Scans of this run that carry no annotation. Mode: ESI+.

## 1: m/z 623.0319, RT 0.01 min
  [623.0318 1000]
  [540.0037 913]
  [477.9857 348]
  [558.0154 314]
  [393.9629 214]
  [475.9900 195]
  [455.9828 174]
  [413.9705 137]
  [415.9660 126]
  [331.9442 108]
  [541.0065 93]
  [351.9519 73]
  [289.9314 62]
  [457.9785 57]
  [269.9232 48]
  [395.9603 43]
  [478.9830 40]
  [287.9351 40]

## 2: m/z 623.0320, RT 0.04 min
  [623.0318 1000]
  [540.0040 956]
  [477.9854 374]
  [558.0145 303]
  [475.9892 228]
  [393.9637 210]
  [455.9823 191]
  [415.9671 140]
  [413.9706 139]
  [331.9446 129]
  [541.0063 102]
  [351.9517 86]
  [289.9310 66]
  [457.9793 58]
  [353.9474 48]
  [269.9233 46]
  [290.9153 45]
  [329.9483 40]

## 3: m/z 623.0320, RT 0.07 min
  [623.0314 1000]
  [540.0037 934]
  [477.9850 339]
  [558.0147 295]
  [393.9637 205]
  [475.9901 199]
  [455.9820 185]
  [413.9702 123]
  [415.9657 121]
  [331.9438 107]
  [541.0077 94]
  [351.9518 80]
  [289.9305 61]
  [457.9789 58]
  [269.9235 43]
  [353.9460 41]
  [290.9162 40]
  [333.9390 40]

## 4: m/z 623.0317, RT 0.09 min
  [623.0312 1000]
  [540.0039 909]
  [477.9849 335]
  [558.0146 293]
  [475.9899 205]
  [393.9638 203]
  [455.9832 178]
  [413.9703 144]
  [415.9657 127]
  [541.0065 111]
  [331.9447 109]
  [351.9508 77]
  [289.9314 69]
  [457.9805 62]
  [269.9231 45]
  [353.9470 44]
  [478.9854 40]
  [559.0172 40]

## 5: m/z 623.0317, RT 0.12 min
  [623.0320 1000]
  [540.0044 903]
  [477.9853 379]
  [558.0151 304]
  [393.9633 225]
  [475.9902 223]
  [455.9825 189]
  [415.9662 136]
  [413.9706 129]
  [331.9438 115]
  [541.0073 91]
  [351.9503 80]
  [289.9313 68]
  [457.9791 64]
  [373.9571 50]
  [353.9471 40]
  [269.9231 40]
  [290.9146 40]

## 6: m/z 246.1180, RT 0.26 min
  [186.0924 1000]
  [214.0896 209]
  [172.0753 152]
  [102.0626 92]
  [187.0957 83]
  [84.9974 76]
  [70.0308 49]

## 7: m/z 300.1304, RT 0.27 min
  [186.0925 1000]
  [200.1092 319]
  [218.1206 250]
  [216.1060 136]
  [268.1003 78]
  [187.0947 65]
  [156.0788 52]
  [201.1137 41]

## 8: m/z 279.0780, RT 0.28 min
  [124.0606 1000]
  [108.0161 647]
  [204.0251 551]
  [155.9885 455]
  [186.0129 298]
  [92.0189 273]
  [213.0962 225]
  [279.0775 116]
  [122.0447 101]
  [125.0634 71]
  [95.0302 55]

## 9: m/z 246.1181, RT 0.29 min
  [186.0923 1000]
  [214.0891 143]
  [172.0758 121]
  [102.0619 107]
  [84.9965 85]
  [187.0956 72]
  [154.0625 51]

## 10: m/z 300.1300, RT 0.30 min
  [216.1054 1000]
  [186.0920 542]
  [156.0788 360]
  [200.1090 123]
  [218.1195 119]
  [217.1065 102]
  [187.0949 76]
  [115.0105 72]
  [102.0624 62]
  [269.1129 58]
  [135.0548 47]
  [240.1077 47]
  [151.0527 45]

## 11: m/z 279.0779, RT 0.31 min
  [124.0605 1000]
  [108.0160 635]
  [204.0251 470]
  [155.9885 416]
  [92.0190 291]
  [186.0133 212]
  [213.0955 178]
  [122.0448 97]
  [279.0783 81]
  [95.0302 63]
  [125.0632 48]

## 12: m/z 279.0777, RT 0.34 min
  [124.0602 1000]
  [108.0156 788]
  [204.0252 667]
  [155.9883 440]
  [92.0190 309]
  [186.0125 298]
  [213.0953 184]
  [123.0532 137]
  [122.0449 123]
  [109.0189 112]
  [279.0782 90]
  [105.0400 73]
  [205.0286 61]
  [156.9912 59]
  [125.0708 48]
  [124.9905 47]
  [191.0834 45]
  [125.0521 40]

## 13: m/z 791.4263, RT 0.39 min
  [178.1020 1000]
  [473.2243 256]
  [179.1055 122]
  [791.4246 88]
  [474.2277 76]

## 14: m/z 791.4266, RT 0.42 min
  [178.1019 1000]
  [473.2235 229]
  [179.1052 115]
  [791.4259 80]
  [474.2272 74]

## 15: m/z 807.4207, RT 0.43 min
  [178.1019 1000]
  [473.2243 280]
  [161.0381 219]
  [807.4254 180]
  [746.3680 168]
  [179.1059 142]
  [455.2154 123]
  [747.3658 117]
  [474.2249 95]
  [222.0942 79]
  [409.2299 75]
  [340.1433 69]
  [274.1317 68]
  [456.2130 66]
  [88.0441 50]
  [805.4371 50]
  [622.0350 49]
  [345.1770 40]

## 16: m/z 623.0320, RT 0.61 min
  [623.0320 1000]
  [540.0038 908]
  [477.9852 370]
  [558.0157 310]
  [475.9890 216]
  [393.9637 210]
  [455.9828 174]
  [413.9707 139]
  [415.9659 123]
  [331.9432 115]
  [541.0059 96]
  [351.9503 89]
  [289.9318 66]
  [457.9788 64]
  [269.9236 51]
  [478.9845 44]
  [395.9592 42]
  [353.9469 42]

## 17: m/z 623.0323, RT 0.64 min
  [623.0321 1000]
  [540.0040 915]
  [477.9856 366]
  [558.0154 312]
  [393.9632 237]
  [475.9897 230]
  [455.9826 186]
  [413.9708 142]
  [415.9666 130]
  [331.9438 120]
  [541.0071 103]
  [351.9506 79]
  [289.9298 62]
  [457.9782 59]
  [353.9470 54]
  [269.9229 49]
  [395.9588 45]
  [478.9868 43]

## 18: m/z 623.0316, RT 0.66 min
  [623.0313 1000]
  [540.0038 920]
  [477.9849 389]
  [558.0148 312]
  [393.9633 244]
  [475.9885 215]
  [455.9828 207]
  [413.9700 140]
  [331.9436 123]
  [415.9666 119]
  [541.0073 95]
  [351.9495 82]
  [457.9777 72]
  [289.9314 71]
  [333.9388 51]
  [353.9465 49]
  [373.9571 43]
  [287.9357 43]

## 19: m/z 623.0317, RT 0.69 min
  [623.0316 1000]
  [540.0042 914]
  [477.9850 350]
  [558.0157 292]
  [475.9896 229]
  [393.9636 211]
  [455.9823 180]
  [413.9711 134]
  [415.9652 126]
  [331.9445 109]
  [541.0069 104]
  [351.9502 87]
  [457.9800 59]
  [289.9306 59]
  [353.9464 45]
  [559.0186 43]
  [269.9226 43]
  [373.9562 42]

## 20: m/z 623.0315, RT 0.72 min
  [623.0319 1000]
  [540.0038 919]
  [477.9847 346]
  [558.0153 314]
  [393.9633 223]
  [475.9892 203]
  [455.9834 172]
  [413.9704 122]
  [415.9655 109]
  [541.0068 99]
  [331.9443 97]
  [351.9506 77]
  [289.9312 60]
  [457.9794 53]
  [269.9230 44]
  [353.9462 44]
  [287.9353 41]
  [373.9579 41]

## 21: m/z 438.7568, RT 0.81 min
  [437.1860 1000]
  [100.0837 207]
  [397.3010 187]
  [114.0268 143]
  [270.1926 94]
  [86.0294 81]
  [436.2627 78]
  [263.1231 67]
  [116.0453 63]
  [121.0380 59]
  [137.1072 53]
  [156.0791 50]
  [337.1263 46]
  [436.2133 45]

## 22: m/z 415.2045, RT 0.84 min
  [119.0586 1000]
  [135.0554 175]
  [120.0630 120]
  [107.0563 90]

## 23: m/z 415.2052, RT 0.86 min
  [119.0585 1000]
  [135.0551 148]
  [120.0621 112]
  [107.0571 78]

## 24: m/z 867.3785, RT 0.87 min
  [453.1623 1000]
  [454.1637 263]
  [455.1646 139]

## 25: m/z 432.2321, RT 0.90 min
  [119.0588 1000]
  [135.0549 665]
  [107.0566 199]
  [91.0242 77]
  [396.2131 54]
  [120.0626 50]
  [129.0285 49]
  [166.0148 47]

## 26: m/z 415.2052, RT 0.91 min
  [119.0585 1000]
  [135.0549 166]
  [120.0626 102]
  [107.0568 87]

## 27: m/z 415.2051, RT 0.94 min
  [119.0587 1000]
  [107.0571 125]
  [120.0619 111]
  [135.0554 71]
  [133.0411 47]

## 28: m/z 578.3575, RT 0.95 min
  [114.0999 1000]
  [115.1024 150]
  [578.3597 53]
  [306.1379 44]

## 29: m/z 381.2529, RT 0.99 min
  [381.2526 1000]
  [171.0413 150]
  [115.9307 121]
  [133.9448 117]
  [311.1790 78]
  [173.0599 64]
  [373.9605 48]

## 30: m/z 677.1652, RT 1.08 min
  [198.0399 1000]
  [211.0356 983]
  [215.0665 877]
  [200.0194 543]
  [239.0322 492]
  [201.0499 414]
  [439.1137 386]
  [184.0235 297]
  [677.1630 290]
  [193.0244 249]
  [453.1190 196]
  [403.1377 152]
  [435.1092 128]
  [180.0262 114]
  [199.0412 110]
  [441.1089 107]
  [182.0050 102]
  [422.0926 102]

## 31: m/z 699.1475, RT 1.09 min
  [663.1687 1000]
  [699.1480 397]
  [665.1663 382]
  [664.1739 337]
  [619.1738 191]
  [666.1838 133]
  [644.0098 123]
  [621.1810 103]
  [562.1271 70]
  [417.1015 63]
  [620.1747 48]
  [561.1284 45]

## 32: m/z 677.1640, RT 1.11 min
  [211.0360 1000]
  [198.0392 809]
  [215.0691 539]
  [239.0334 390]
  [200.0191 309]
  [677.1643 244]
  [201.0488 243]
  [439.1136 236]
  [184.0246 221]
  [86.0660 145]
  [180.0261 144]
  [403.1407 144]
  [441.1135 141]
  [212.0381 130]
  [182.0066 113]
  [453.1204 111]
  [193.0221 92]
  [199.0402 91]

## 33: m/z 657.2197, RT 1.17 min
  [215.0672 1000]
  [211.0359 956]
  [198.0401 863]
  [239.0328 274]
  [200.0194 244]
  [453.1177 174]
  [193.0249 165]
  [657.2178 139]
  [435.1134 122]
  [199.0411 115]
  [415.1430 113]
  [443.1357 106]
  [212.0375 94]
  [180.0293 92]
  [419.1713 79]
  [129.9691 75]
  [238.0484 69]
  [227.0696 68]

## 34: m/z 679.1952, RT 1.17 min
  [679.2000 1000]
  [599.2307 550]
  [643.2258 460]
  [198.0412 238]
  [211.0377 161]
  [600.2323 147]
  [541.1882 147]
  [215.0694 141]
  [644.2263 134]
  [601.2296 116]
  [239.0291 112]
  [645.2304 99]
  [431.1154 63]
  [622.0323 62]
  [180.0233 59]
  [129.9714 57]
  [542.1911 56]
  [154.0474 55]

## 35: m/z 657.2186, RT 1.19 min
  [198.0399 1000]
  [211.0358 830]
  [215.0674 797]
  [200.0190 257]
  [239.0331 222]
  [657.2150 176]
  [435.1126 132]
  [193.0215 128]
  [453.1195 125]
  [180.0260 125]
  [212.0380 110]
  [415.1434 108]
  [216.0689 106]
  [86.0652 98]
  [182.0065 79]
  [330.0858 78]
  [443.1379 78]
  [199.0398 69]

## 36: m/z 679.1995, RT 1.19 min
  [679.2020 1000]
  [643.2255 470]
  [599.2370 405]
  [600.2300 249]
  [644.2269 160]
  [622.0291 126]
  [215.0662 99]
  [541.1970 96]
  [239.0285 94]
  [200.0186 92]
  [601.2335 91]
  [475.1062 60]
  [431.1055 58]
  [198.0351 55]
  [150.9808 46]
  [193.0221 45]

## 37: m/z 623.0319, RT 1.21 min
  [623.0322 1000]
  [540.0043 906]
  [477.9861 367]
  [558.0156 289]
  [475.9892 220]
  [393.9633 214]
  [455.9821 173]
  [413.9714 143]
  [415.9666 139]
  [331.9439 114]
  [541.0068 108]
  [351.9510 83]
  [289.9311 67]
  [457.9797 52]
  [353.9468 48]
  [373.9588 40]
  [290.9162 40]
  [333.9395 40]

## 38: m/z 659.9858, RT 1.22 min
  [211.0353 1000]
  [198.0397 971]
  [215.0685 797]
  [239.0330 384]
  [200.0205 255]
  [657.2186 210]
  [419.1699 178]
  [216.0703 162]
  [435.1110 135]
  [453.1224 128]
  [193.0213 118]
  [182.0058 118]
  [415.1367 109]
  [86.0656 102]
  [443.1376 96]
  [180.0256 92]
  [240.0321 89]
  [154.0448 88]

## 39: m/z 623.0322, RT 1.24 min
  [623.0321 1000]
  [540.0039 939]
  [477.9855 372]
  [558.0154 311]
  [393.9635 243]
  [475.9898 224]
  [455.9823 203]
  [413.9698 151]
  [415.9672 137]
  [331.9442 115]
  [541.0062 100]
  [351.9495 91]
  [289.9305 81]
  [457.9804 71]
  [290.9151 47]
  [353.9470 47]
  [269.9231 46]
  [291.9267 44]

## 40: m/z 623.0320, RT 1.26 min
  [623.0316 1000]
  [540.0040 893]
  [477.9858 361]
  [558.0146 299]
  [393.9633 205]
  [475.9904 196]
  [455.9822 172]
  [415.9653 136]
  [413.9706 123]
  [541.0071 106]
  [331.9436 102]
  [351.9503 74]
  [289.9309 61]
  [457.9780 55]
  [478.9863 44]
  [353.9482 43]
  [395.9592 43]
  [269.9232 42]

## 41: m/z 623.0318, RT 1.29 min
  [623.0315 1000]
  [540.0037 850]
  [477.9854 340]
  [558.0151 252]
  [393.9634 191]
  [475.9891 180]
  [455.9823 167]
  [413.9705 129]
  [415.9659 105]
  [331.9439 100]
  [541.0078 92]
  [351.9518 66]
  [457.9792 58]
  [289.9312 55]
  [269.9241 41]
  [353.9464 36]

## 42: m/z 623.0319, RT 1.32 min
  [623.0314 1000]
  [540.0043 893]
  [477.9853 370]
  [558.0146 299]
  [475.9897 210]
  [393.9636 203]
  [455.9827 182]
  [415.9666 127]
  [413.9704 123]
  [541.0062 106]
  [331.9437 105]
  [351.9503 79]
  [289.9306 61]
  [457.9774 58]
  [269.9236 46]
  [353.9447 45]
  [395.9587 40]
  [290.9155 39]

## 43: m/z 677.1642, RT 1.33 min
  [198.0394 1000]
  [215.0671 713]
  [211.0354 710]
  [200.0188 303]
  [239.0314 294]
  [677.1625 206]
  [193.0231 161]
  [199.0405 159]
  [403.1378 138]
  [435.1042 135]
  [453.1204 124]
  [86.0657 115]
  [180.0268 94]
  [439.1191 89]
  [182.0076 88]
  [212.0373 87]
  [129.9696 82]
  [216.0699 81]

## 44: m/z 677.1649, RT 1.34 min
  [198.0396 1000]
  [215.0677 732]
  [211.0356 658]
  [200.0194 334]
  [239.0325 270]
  [677.1650 143]
  [193.0238 127]
  [199.0413 116]
  [453.1223 102]
  [182.0064 101]
  [439.1158 97]
  [180.0275 94]
  [403.1366 91]
  [107.0580 89]
  [86.0658 84]
  [435.1002 78]
  [212.0370 75]
  [216.0713 74]

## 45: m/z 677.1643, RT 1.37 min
  [198.0391 1000]
  [215.0667 630]
  [211.0360 576]
  [200.0200 295]
  [239.0333 205]
  [439.1141 132]
  [193.0233 131]
  [677.1691 125]
  [403.1388 119]
  [180.0289 113]
  [182.0067 97]
  [199.0424 95]
  [86.0657 91]
  [453.1212 82]
  [641.1857 60]
  [435.1019 58]
  [405.1368 57]
  [386.1109 56]

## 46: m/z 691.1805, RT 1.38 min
  [198.0396 1000]
  [215.0672 972]
  [211.0359 728]
  [239.0322 379]
  [453.1270 275]
  [200.0193 253]
  [691.1823 238]
  [182.0065 126]
  [216.0692 115]
  [86.0654 107]
  [435.1120 103]
  [477.0974 88]
  [479.0907 85]
  [193.0269 85]
  [199.0396 79]
  [217.0643 75]
  [180.0265 74]
  [455.1275 72]

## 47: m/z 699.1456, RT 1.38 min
  [663.1705 1000]
  [664.1758 352]
  [665.1673 348]
  [699.1442 334]
  [619.1803 132]
  [215.0707 114]
  [666.1733 93]
  [431.1120 92]
  [561.1414 77]
  [211.0344 73]
  [620.1840 69]
  [644.0165 62]
  [212.0384 56]
  [198.0363 55]
  [621.1663 55]
  [622.1807 46]
  [696.1798 45]

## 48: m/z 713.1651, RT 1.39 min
  [677.1848 1000]
  [713.1616 420]
  [679.1831 372]
  [678.1902 355]
  [633.1965 188]
  [680.1854 120]
  [635.1915 80]
  [575.1520 61]
  [634.1992 58]
  [681.1847 51]
  [431.1126 47]

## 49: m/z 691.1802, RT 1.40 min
  [198.0397 1000]
  [215.0673 988]
  [211.0359 830]
  [239.0324 409]
  [200.0193 298]
  [453.1251 249]
  [691.1796 181]
  [435.1096 153]
  [193.0242 149]
  [216.0703 124]
  [199.0420 118]
  [86.0654 110]
  [449.1022 95]
  [212.0394 89]
  [180.0272 85]
  [182.0071 79]
  [477.0972 72]
  [455.1284 69]

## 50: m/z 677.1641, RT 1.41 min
  [198.0399 1000]
  [215.0669 630]
  [211.0365 590]
  [246.0247 455]
  [200.0189 341]
  [329.0799 225]
  [239.0333 224]
  [403.1390 174]
  [677.1645 168]
  [453.1196 143]
  [347.0660 136]
  [193.0245 126]
  [255.0303 125]
  [439.1144 99]
  [129.9715 79]
  [441.1133 78]
  [622.0258 71]
  [641.1810 67]

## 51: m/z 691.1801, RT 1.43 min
  [198.0393 1000]
  [215.0673 957]
  [211.0356 794]
  [239.0326 375]
  [200.0191 301]
  [453.1237 265]
  [691.1795 204]
  [193.0243 154]
  [435.1097 134]
  [86.0651 127]
  [199.0419 113]
  [216.0701 94]
  [180.0272 91]
  [212.0384 89]
  [182.0069 83]
  [449.1013 79]
  [121.0744 66]
  [477.0963 65]

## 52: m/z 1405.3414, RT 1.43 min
  [713.1625 1000]
  [715.1600 745]
  [714.1658 341]
  [716.1630 220]
  [677.1857 170]
  [717.1585 164]
  [679.1841 70]
  [678.1887 58]
  [718.1603 44]

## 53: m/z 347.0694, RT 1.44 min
  [246.0247 1000]
  [198.0394 275]
  [255.0308 244]
  [312.0200 193]
  [154.0464 172]
  [247.0247 168]
  [121.0761 136]
  [294.0108 110]
  [180.0276 106]
  [285.0085 101]
  [336.0611 100]
  [200.0188 78]
  [329.0791 78]
  [151.9980 69]
  [248.9846 67]
  [211.0360 63]
  [233.0320 58]
  [318.0476 58]

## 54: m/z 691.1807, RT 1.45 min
  [198.0395 1000]
  [215.0672 927]
  [211.0358 815]
  [239.0329 379]
  [200.0195 290]
  [453.1247 229]
  [691.1812 169]
  [193.0244 146]
  [435.1101 130]
  [86.0651 119]
  [199.0412 113]
  [182.0068 104]
  [216.0699 100]
  [180.0273 97]
  [212.0388 80]
  [449.1015 79]
  [455.1284 72]
  [121.0744 63]

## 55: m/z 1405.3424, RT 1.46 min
  [713.1631 1000]
  [715.1608 744]
  [714.1660 351]
  [716.1636 226]
  [677.1855 181]
  [717.1592 165]
  [679.1846 79]
  [678.1896 58]
  [718.1617 45]

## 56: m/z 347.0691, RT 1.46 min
  [246.0258 1000]
  [255.0289 363]
  [198.0382 337]
  [154.0454 305]
  [312.0189 189]
  [294.0119 163]
  [285.0102 153]
  [200.0176 152]
  [121.0747 142]
  [233.0332 134]
  [211.0351 88]
  [151.9996 77]
  [266.9968 74]
  [247.0252 67]
  [328.0519 64]
  [239.0156 64]
  [180.0289 61]
  [242.0373 61]

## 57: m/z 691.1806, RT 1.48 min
  [198.0394 1000]
  [215.0674 927]
  [211.0358 857]
  [239.0328 384]
  [200.0191 291]
  [453.1243 237]
  [691.1791 184]
  [193.0239 159]
  [435.1101 140]
  [86.0649 133]
  [199.0414 116]
  [216.0704 95]
  [180.0277 88]
  [182.0069 87]
  [212.0385 83]
  [449.1014 76]
  [455.1292 69]
  [121.0744 61]

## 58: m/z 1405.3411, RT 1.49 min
  [713.1625 1000]
  [715.1611 753]
  [714.1655 332]
  [716.1638 237]
  [677.1871 194]
  [717.1596 173]
  [679.1841 86]
  [678.1888 58]
  [718.1624 48]

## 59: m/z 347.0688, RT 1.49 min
  [246.0243 1000]
  [198.0398 314]
  [255.0299 291]
  [154.0446 213]
  [285.0086 213]
  [294.0093 213]
  [312.0165 196]
  [247.0288 180]
  [121.0758 164]
  [105.0399 145]
  [233.0227 145]
  [93.0400 126]
  [151.9964 111]
  [200.0204 104]
  [180.0269 94]
  [211.0311 86]
  [199.0430 84]
  [329.0775 81]

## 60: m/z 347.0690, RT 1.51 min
  [246.0250 1000]
  [255.0312 324]
  [312.0227 295]
  [154.0440 272]
  [198.0388 212]
  [121.0741 191]
  [233.0343 152]
  [294.0098 145]
  [199.0446 139]
  [329.0796 128]
  [336.0601 121]
  [266.9988 116]
  [248.9824 107]
  [143.9932 95]
  [193.0580 94]
  [180.0268 86]
  [285.0095 80]
  [151.9944 77]

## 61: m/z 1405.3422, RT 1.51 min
  [713.1637 1000]
  [715.1601 750]
  [714.1655 351]
  [716.1629 255]
  [677.1854 181]
  [717.1592 175]
  [679.1836 78]
  [678.1888 55]
  [718.1595 45]

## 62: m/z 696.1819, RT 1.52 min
  [215.0672 1000]
  [198.0395 935]
  [211.0358 773]
  [239.0323 380]
  [693.1793 291]
  [200.0198 270]
  [455.1296 188]
  [453.1202 177]
  [199.0421 150]
  [193.0246 138]
  [216.0696 133]
  [86.0651 131]
  [694.1821 121]
  [435.1081 117]
  [451.0997 115]
  [212.0394 110]
  [217.0699 96]
  [180.0274 87]

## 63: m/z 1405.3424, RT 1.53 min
  [713.1633 1000]
  [715.1610 738]
  [714.1658 381]
  [716.1645 266]
  [677.1859 212]
  [717.1594 179]
  [679.1804 91]
  [678.1881 78]
  [718.1587 42]

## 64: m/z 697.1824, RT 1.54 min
  [198.0392 1000]
  [215.0673 988]
  [211.0355 943]
  [239.0331 445]
  [695.1838 352]
  [200.0206 333]
  [216.0707 302]
  [212.0388 286]
  [199.0419 273]
  [694.1836 258]
  [455.1301 182]
  [86.0647 171]
  [213.0336 171]
  [217.0779 168]
  [193.0228 143]
  [240.0359 128]
  [454.1222 128]
  [453.1155 117]

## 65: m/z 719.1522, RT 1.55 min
  [680.1852 1000]
  [717.1602 974]
  [716.1622 953]
  [679.1852 900]
  [678.1854 538]
  [681.1865 509]
  [347.0684 140]
  [719.1594 124]
  [635.1920 110]
  [682.1883 91]
  [636.1963 80]
  [715.1555 71]
  [677.1868 70]
  [634.1978 69]
  [215.0670 60]
  [651.0811 44]
  [637.2044 43]

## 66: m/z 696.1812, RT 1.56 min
  [198.0397 1000]
  [211.0355 922]
  [215.0670 913]
  [239.0332 402]
  [200.0199 328]
  [693.1815 227]
  [199.0418 183]
  [86.0652 178]
  [455.1280 162]
  [453.1199 160]
  [193.0236 150]
  [216.0691 148]
  [212.0392 143]
  [217.0804 142]
  [451.0992 135]
  [435.1097 131]
  [182.0063 118]
  [694.1799 110]

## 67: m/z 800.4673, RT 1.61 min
  [430.1718 1000]
  [156.0787 814]
  [371.2806 786]
  [557.2732 615]
  [345.1179 545]
  [213.1400 411]
  [456.3356 308]
  [128.0806 299]
  [431.1761 289]
  [270.1926 266]
  [244.1759 262]
  [199.1257 222]
  [182.0981 208]
  [116.0425 201]
  [800.4685 200]
  [558.2813 196]
  [372.2842 195]
  [442.3155 180]

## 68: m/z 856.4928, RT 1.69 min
  [357.1721 1000]
  [405.1407 400]
  [452.3426 339]
  [358.1751 243]
  [484.2779 220]
  [272.1136 136]
  [325.2394 105]
  [453.3441 104]
  [485.2804 94]
  [532.2450 72]
  [359.1783 60]
  [406.1407 58]
  [243.1557 57]
  [292.0883 47]

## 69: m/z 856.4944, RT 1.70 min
  [357.1717 1000]
  [405.1406 467]
  [452.3443 345]
  [358.1756 264]
  [484.2779 244]
  [453.3465 126]
  [406.1449 106]
  [532.2496 104]
  [325.2400 102]
  [272.1142 95]
  [244.1189 90]
  [485.2781 88]
  [156.0795 54]
  [213.1415 47]

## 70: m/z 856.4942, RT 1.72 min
  [357.1721 1000]
  [405.1401 385]
  [452.3432 296]
  [358.1742 276]
  [484.2770 217]
  [272.1143 121]
  [325.2379 118]
  [406.1436 81]
  [453.3455 80]
  [244.1171 75]
  [485.2798 72]
  [116.0437 58]
  [213.1421 54]
  [532.2470 51]
  [292.0879 46]
  [243.1564 42]

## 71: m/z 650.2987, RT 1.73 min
  [650.2983 1000]
  [390.1380 10]
  [544.2212 9]
  [435.2026 9]
  [523.1891 8]
  [320.0930 7]
  [265.0521 7]

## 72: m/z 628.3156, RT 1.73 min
  [216.0847 1000]
  [217.0880 153]
  [244.1181 139]
  [226.0823 85]
  [413.2157 83]
  [234.0950 70]
  [282.1150 53]
  [206.0991 45]
  [625.0370 44]
  [134.0718 41]

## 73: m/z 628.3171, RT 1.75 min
  [216.0845 1000]
  [244.1179 147]
  [217.0876 125]
  [226.0841 99]
  [413.2141 82]
  [234.0954 76]
  [282.1148 54]
  [206.0988 48]
  [134.0714 41]
  [209.0551 41]

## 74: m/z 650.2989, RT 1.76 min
  [650.2975 1000]
  [390.1394 11]
  [435.1948 10]
  [544.2162 9]
  [594.2725 7]
  [522.2090 7]
  [523.1947 5]

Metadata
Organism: Lyngbya sp.
Mass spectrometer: impact HD
Material: cyanobacterial biomass
Setting: Panama
Extract: dichloromethane-methanol (2:1)
Project: Moorena bouillonii extracts
